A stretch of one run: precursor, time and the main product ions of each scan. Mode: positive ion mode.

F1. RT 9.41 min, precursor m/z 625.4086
(331.9614, 15) (351.9700, 12) (393.9798, 40) (413.9869, 22) (415.9850, 16) (455.9980, 15) (476.0051, 22) (478.0036, 48) (540.0201, 123) (541.0245, 27) (558.0295, 38) (622.0443, 999) (623.0472, 229) (625.4098, 243)

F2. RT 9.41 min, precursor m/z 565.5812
(90.9825, 32) (184.8942, 78) (242.8519, 29) (281.3047, 175) (282.2872, 976) (283.2906, 260) (284.2908, 30) (299.3134, 307) (300.3151, 56) (309.3340, 202) (310.3203, 999) (311.3244, 255) (327.3452, 250) (328.3448, 72) (346.7978, 25) (565.5822, 71)

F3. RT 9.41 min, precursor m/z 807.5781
(184.8961, 12) (227.2055, 34) (228.2080, 8) (284.8241, 11) (357.2929, 8) (807.5798, 999)

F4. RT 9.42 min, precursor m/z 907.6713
(190.9074, 26) (344.7839, 26) (400.7401, 24) (905.6448, 26) (907.6699, 999)

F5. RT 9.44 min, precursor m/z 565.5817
(184.8925, 31) (244.8478, 13) (281.3028, 147) (282.2871, 999) (283.2907, 201) (284.2939, 14) (284.8224, 15) (299.3140, 233) (300.3165, 51) (309.3354, 143) (310.3192, 879) (311.3217, 184) (312.3242, 16) (327.3456, 182) (328.3481, 59) (565.5826, 40)

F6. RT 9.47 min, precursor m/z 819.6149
(175.1368, 7) (184.0779, 8) (284.8241, 10) (446.7264, 9) (819.6169, 999)

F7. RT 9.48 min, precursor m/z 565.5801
(184.8946, 16) (281.3016, 172) (282.2870, 999) (283.2905, 208) (284.2895, 10) (299.3129, 212) (300.3171, 53) (309.3352, 197) (310.3187, 955) (311.3214, 241) (312.3257, 23) (327.3456, 255) (328.3492, 67) (565.5824, 82)

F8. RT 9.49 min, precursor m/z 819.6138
(184.8963, 17) (342.7874, 13) (817.5886, 15) (819.6174, 999)

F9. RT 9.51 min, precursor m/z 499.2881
(115.9662, 44) (162.9164, 46) (184.8933, 106) (284.8204, 59) (290.0732, 47) (496.3364, 44) (497.3015, 71) (499.2878, 999)

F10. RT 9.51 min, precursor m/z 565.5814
(184.8918, 11) (281.3025, 191) (282.2865, 999) (283.2887, 242) (284.2974, 21) (299.3127, 259) (300.3131, 34) (301.3214, 15) (309.3348, 202) (310.3186, 919) (311.3214, 222) (312.3248, 28) (327.3458, 237) (328.3459, 58) (565.5776, 87)

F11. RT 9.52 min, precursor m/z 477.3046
(80.9492, 46) (147.1210, 72) (177.0188, 59) (184.8942, 82) (242.8544, 55) (251.0329, 38) (253.0482, 999) (254.0511, 149) (309.1125, 645) (310.1174, 100) (327.1218, 59) (363.1788, 39) (365.1758, 222) (366.1804, 80) (461.2701, 51) (474.3360, 42)

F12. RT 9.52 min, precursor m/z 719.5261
(284.8199, 26) (719.5275, 999)

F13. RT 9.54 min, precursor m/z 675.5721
(109.1043, 32) (135.1203, 54) (149.1364, 46) (161.1371, 31) (163.1530, 40) (175.1527, 33) (193.1282, 29) (195.1432, 34) (215.1851, 61) (221.1597, 50) (247.1768, 75) (247.2490, 34) (261.1926, 59) (265.2588, 70) (275.2065, 48) (283.2711, 81) (311.2808, 63) (321.2663, 53) (339.2774, 126) (357.2881, 999) (358.2914, 265) (359.2956, 30)

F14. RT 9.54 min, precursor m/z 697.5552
(323.2630, 83) (324.2666, 15) (397.2804, 18) (398.2877, 8) (697.5548, 999)

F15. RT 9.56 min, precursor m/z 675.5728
(135.1201, 72) (147.1209, 42) (149.1360, 58) (161.1359, 44) (163.1520, 50) (175.1524, 41) (195.1425, 49) (215.1859, 67) (221.1599, 51) (247.1753, 85) (247.2487, 63) (261.1916, 72) (265.2592, 84) (275.2086, 54) (283.2699, 101) (311.2807, 62) (321.2675, 62) (339.2766, 134) (340.2803, 48) (357.2878, 999) (358.2913, 261) (359.2950, 47)

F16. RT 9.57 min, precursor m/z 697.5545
(184.8909, 6) (190.9093, 6) (216.9276, 6) (284.8221, 8) (321.2515, 14) (323.2643, 111) (324.2668, 19) (341.0208, 6) (397.2822, 29) (398.2864, 13) (695.5417, 82) (697.5546, 999)

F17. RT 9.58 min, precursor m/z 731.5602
(184.8957, 21) (242.8567, 24) (446.7304, 21) (451.2312, 20) (590.3983, 23) (729.5529, 27) (731.5623, 999)

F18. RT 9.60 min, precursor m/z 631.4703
(250.1935, 13) (628.4158, 14) (631.4694, 999)

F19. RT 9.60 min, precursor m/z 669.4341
(141.1292, 24) (149.1335, 14) (169.1628, 14) (175.0392, 16) (184.8909, 19) (244.8473, 14) (253.2559, 15) (281.2555, 80) (284.8187, 30) (299.2649, 47) (309.2855, 19) (339.2755, 19) (341.0223, 30) (342.7796, 14) (357.2863, 135) (358.2892, 17) (669.4344, 999)

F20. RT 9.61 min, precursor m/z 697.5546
(80.9526, 18) (184.8943, 30) (190.9070, 19) (321.2474, 265) (322.2571, 64) (323.2642, 31) (342.7773, 31) (695.5378, 999) (697.5525, 320)

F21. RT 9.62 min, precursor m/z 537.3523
(184.8938, 26) (198.8680, 12) (242.8557, 10) (281.3063, 17) (282.2867, 103) (283.2867, 26) (299.3133, 23) (363.8004, 10) (425.2267, 8) (499.2832, 14) (537.3528, 999)

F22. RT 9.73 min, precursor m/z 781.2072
(73.0484, 45) (138.9054, 26) (223.0693, 69) (224.0735, 52) (267.0073, 26) (283.0517, 27) (284.8183, 48) (287.0128, 30) (300.0857, 34) (301.0695, 44) (341.0302, 36) (342.0273, 31) (343.0233, 42) (355.0777, 45) (356.0765, 71) (357.0827, 78) (358.0884, 26) (373.1069, 31) (431.1022, 48) (432.0870, 29) (587.5543, 25) (781.2070, 999)

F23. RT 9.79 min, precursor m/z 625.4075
(289.9488, 14) (331.9613, 14) (351.9670, 10) (393.9793, 27) (413.9881, 21) (415.9846, 12) (455.9989, 17) (476.0043, 35) (478.0001, 49) (540.0181, 133) (541.0168, 22) (558.0278, 32) (622.0430, 999) (623.0460, 260) (625.4073, 307)

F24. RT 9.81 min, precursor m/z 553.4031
(80.9481, 49) (184.8940, 96) (216.9283, 26) (252.8817, 26) (263.2039, 74) (299.0642, 27) (313.1889, 999) (314.1908, 261) (315.1847, 75) (550.6429, 536) (551.3544, 29) (551.6459, 247) (553.4011, 437)

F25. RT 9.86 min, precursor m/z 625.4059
(269.9445, 11) (289.9504, 13) (290.9340, 11) (291.9465, 11) (331.9604, 26) (351.9687, 16) (393.9820, 44) (413.9835, 33) (415.9836, 18) (455.9970, 35) (457.9887, 16) (476.0021, 45) (478.0011, 49) (540.0167, 125) (541.0191, 31) (558.0279, 42) (559.0301, 15) (622.0427, 999) (623.0444, 291) (625.4048, 391)

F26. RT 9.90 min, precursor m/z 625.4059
(331.9578, 11) (351.9686, 14) (393.9789, 26) (413.9877, 15) (415.9810, 14) (455.9955, 22) (476.0062, 27) (477.9976, 43) (540.0183, 118) (541.0206, 24) (558.0306, 37) (622.0422, 999) (623.0444, 248) (625.4063, 314)

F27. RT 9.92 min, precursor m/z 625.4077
(289.9486, 14) (290.9331, 13) (329.9685, 11) (331.9619, 33) (351.9705, 16) (353.9630, 15) (393.9829, 23) (413.9867, 21) (415.9781, 15) (455.9958, 26) (457.9915, 14) (476.0049, 30) (477.9983, 49) (540.0181, 133) (541.0199, 24) (558.0272, 38) (622.0418, 999) (623.0444, 241) (625.4053, 404)

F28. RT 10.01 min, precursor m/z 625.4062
(289.9486, 12) (291.9465, 12) (331.9627, 16) (393.9783, 36) (413.9884, 15) (415.9857, 19) (455.9967, 27) (457.9954, 12) (476.0044, 27) (478.0050, 39) (479.0044, 11) (540.0193, 109) (541.0207, 38) (558.0292, 40) (622.0427, 999) (623.0460, 262) (625.4067, 368)

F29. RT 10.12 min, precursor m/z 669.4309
(184.8917, 13) (206.8968, 23) (216.9267, 21) (284.8232, 21) (342.7794, 12) (669.4333, 999)

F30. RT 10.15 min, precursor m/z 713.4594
(80.9496, 38) (82.9450, 26) (190.9033, 21) (711.5317, 325) (713.4597, 999)

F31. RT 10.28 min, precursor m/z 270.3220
(102.1301, 67) (186.2258, 293) (187.2309, 44) (254.2545, 86) (270.3210, 999)

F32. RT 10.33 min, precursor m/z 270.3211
(186.2260, 267) (187.2267, 105) (254.2513, 41) (270.3227, 999)

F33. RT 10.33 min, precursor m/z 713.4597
(80.9496, 20) (198.8694, 20) (216.9254, 35) (226.9532, 19) (254.8277, 26) (258.8266, 17) (713.4564, 999)

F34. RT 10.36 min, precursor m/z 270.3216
(184.2105, 42) (186.2252, 527) (187.2290, 44) (270.3211, 999)

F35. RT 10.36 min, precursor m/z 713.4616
(80.9489, 18) (198.8648, 21) (206.8958, 27) (216.9251, 27) (256.8275, 25) (419.2606, 17) (420.2698, 20) (653.5222, 21) (713.4583, 999)

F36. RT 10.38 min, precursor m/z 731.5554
(80.9504, 17) (90.9813, 14) (196.8709, 17) (206.8986, 13) (216.9266, 24) (226.9553, 16) (342.7783, 15) (670.4323, 15) (729.4337, 16) (729.4955, 20) (729.8956, 15) (731.5573, 999)

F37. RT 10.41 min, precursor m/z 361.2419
(184.8940, 50) (202.1591, 35) (361.2434, 999)

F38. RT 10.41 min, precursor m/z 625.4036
(331.9589, 19) (355.0730, 11) (373.9743, 10) (393.9780, 24) (395.9768, 15) (413.9822, 16) (415.9874, 13) (455.9994, 27) (457.9869, 11) (476.0020, 29) (477.9950, 45) (479.0010, 11) (540.0139, 124) (541.0150, 21) (558.0253, 47) (621.9261, 13) (622.0407, 999) (623.0441, 239) (625.4044, 726)

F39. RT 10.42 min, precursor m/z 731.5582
(80.9484, 59) (208.8949, 40) (216.9268, 48) (226.9596, 56) (357.8947, 34) (419.2570, 49) (729.4433, 88) (731.5576, 999)

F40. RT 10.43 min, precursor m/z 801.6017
(80.9486, 40) (158.9699, 29) (184.8947, 24) (216.9264, 28) (226.9520, 33) (284.8232, 33) (342.7808, 30) (797.8149, 26) (801.6018, 999)

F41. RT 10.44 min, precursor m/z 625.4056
(289.9553, 11) (331.9629, 19) (351.9643, 15) (393.9759, 28) (413.9881, 12) (415.9821, 14) (456.0007, 22) (476.0034, 34) (477.9985, 70) (540.0177, 132) (541.0225, 14) (558.0269, 38) (559.0285, 14) (622.0410, 999) (623.0415, 219) (625.4046, 715)

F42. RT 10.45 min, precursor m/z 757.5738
(80.9486, 20) (138.9119, 17) (206.9002, 19) (208.8974, 20) (216.9288, 47) (226.9527, 18) (415.2064, 19) (419.2618, 29) (531.4929, 24) (699.5065, 32) (700.5163, 23) (757.5718, 999)

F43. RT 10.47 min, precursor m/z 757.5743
(82.9495, 30) (200.9586, 20) (206.8983, 38) (226.9637, 19) (342.7828, 18) (419.2600, 23) (699.5115, 58) (700.5049, 42) (701.5189, 37) (757.5745, 999)

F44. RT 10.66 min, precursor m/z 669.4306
(80.9489, 13) (184.8929, 9) (216.9286, 21) (226.9560, 15) (667.4276, 11) (669.4321, 999)

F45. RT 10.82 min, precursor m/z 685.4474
(158.9634, 10) (206.8986, 15) (216.9250, 11) (226.9522, 8) (284.8199, 9) (625.4053, 13) (626.4114, 8) (683.5435, 11) (685.4457, 999)

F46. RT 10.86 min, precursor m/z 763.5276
(101.0727, 999) (102.0738, 42) (216.9237, 53) (226.9527, 52) (701.5127, 92) (702.5298, 132) (759.5839, 39) (760.4926, 63) (760.5854, 109) (761.4907, 52) (761.5917, 44)

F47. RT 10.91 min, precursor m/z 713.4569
(216.9259, 20) (226.9536, 23) (713.4555, 999)

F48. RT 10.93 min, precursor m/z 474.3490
(82.9458, 58) (208.0488, 185) (209.0517, 100) (471.3361, 88) (472.3379, 72) (474.3479, 999)

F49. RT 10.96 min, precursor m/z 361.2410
(80.9494, 34) (359.2330, 37) (361.2419, 999)

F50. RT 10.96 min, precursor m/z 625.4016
(226.9538, 8) (267.0003, 8) (291.9433, 8) (331.9608, 13) (351.9661, 20) (373.9739, 8) (393.9753, 20) (395.9734, 12) (455.9945, 25) (457.9906, 9) (475.9991, 26) (477.9971, 33) (540.0139, 97) (541.0170, 19) (558.0236, 30) (622.0376, 801) (623.0418, 192) (625.4009, 999)

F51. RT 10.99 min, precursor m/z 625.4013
(90.9761, 12) (158.9684, 13) (269.9418, 14) (274.9339, 9) (329.9569, 8) (331.9584, 26) (349.9861, 9) (351.9629, 8) (353.9545, 8) (393.9737, 25) (413.9849, 14) (415.9774, 11) (455.9994, 28) (476.0052, 16) (477.0158, 9) (477.9924, 29) (540.0107, 61) (541.0127, 30) (558.0305, 30) (622.0375, 645) (623.0394, 178) (625.4020, 999)

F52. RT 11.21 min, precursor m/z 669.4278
(158.9677, 13) (226.9546, 24) (266.8518, 10) (667.3966, 10) (667.5525, 23) (669.4278, 999)

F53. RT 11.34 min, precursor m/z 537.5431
(281.2993, 167) (282.2836, 999) (283.2869, 202) (284.2888, 23) (299.3102, 204) (300.3129, 40) (310.3141, 11) (537.5395, 24)

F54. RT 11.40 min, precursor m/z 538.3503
(127.0369, 10) (200.9556, 10) (256.2585, 10) (281.2983, 189) (282.2831, 999) (283.2872, 258) (284.2913, 19) (299.3094, 216) (300.3101, 54) (310.3192, 14) (499.2822, 15) (538.3491, 544)

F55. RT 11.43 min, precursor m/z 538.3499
(90.9771, 19) (199.0966, 16) (216.9262, 13) (254.2483, 16) (255.2569, 13) (281.2995, 153) (282.2830, 999) (283.2874, 180) (284.2912, 35) (299.3097, 199) (300.3140, 29) (301.3190, 13) (310.3151, 16) (441.8093, 13) (538.3492, 483)

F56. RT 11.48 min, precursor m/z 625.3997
(90.9798, 10) (158.9668, 8) (216.9255, 17) (226.9512, 12) (274.9391, 7) (331.9585, 10) (393.9715, 12) (413.9781, 12) (455.9934, 21) (475.9979, 15) (477.9984, 20) (540.0126, 55) (541.0126, 13) (558.0164, 25) (559.5310, 8) (622.0345, 468) (623.0400, 127) (625.3993, 999)

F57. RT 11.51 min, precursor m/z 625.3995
(90.9786, 12) (158.9661, 9) (168.0038, 8) (218.9224, 7) (294.9502, 7) (331.9624, 9) (393.9803, 10) (413.9869, 11) (415.9724, 7) (455.9948, 13) (475.9950, 10) (477.9966, 12) (540.0087, 60) (541.0246, 8) (558.0165, 14) (622.0349, 381) (623.0398, 108) (625.3997, 999)

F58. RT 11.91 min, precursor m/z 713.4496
(216.9238, 24) (226.9531, 41) (711.4461, 19) (713.4501, 999)

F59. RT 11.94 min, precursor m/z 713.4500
(80.9512, 20) (216.9246, 42) (713.4471, 999)

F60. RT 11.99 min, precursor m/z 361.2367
(90.9774, 73) (158.9645, 96) (249.1084, 32) (361.2366, 999)

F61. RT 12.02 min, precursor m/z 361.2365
(90.9753, 75) (158.9713, 33) (226.9521, 29) (249.1088, 31) (361.2368, 999)

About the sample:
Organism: Homo sapiens
Instrument: maXis
Preparation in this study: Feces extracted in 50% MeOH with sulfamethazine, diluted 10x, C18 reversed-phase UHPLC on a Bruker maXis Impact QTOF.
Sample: extract: 50% methanol; clinical group: HIV infection with opioid and methamphetamine addiction; material: feces; treatment: with buffer; method: C18 RP-UHPLC, Bruker maXis Impact
Study: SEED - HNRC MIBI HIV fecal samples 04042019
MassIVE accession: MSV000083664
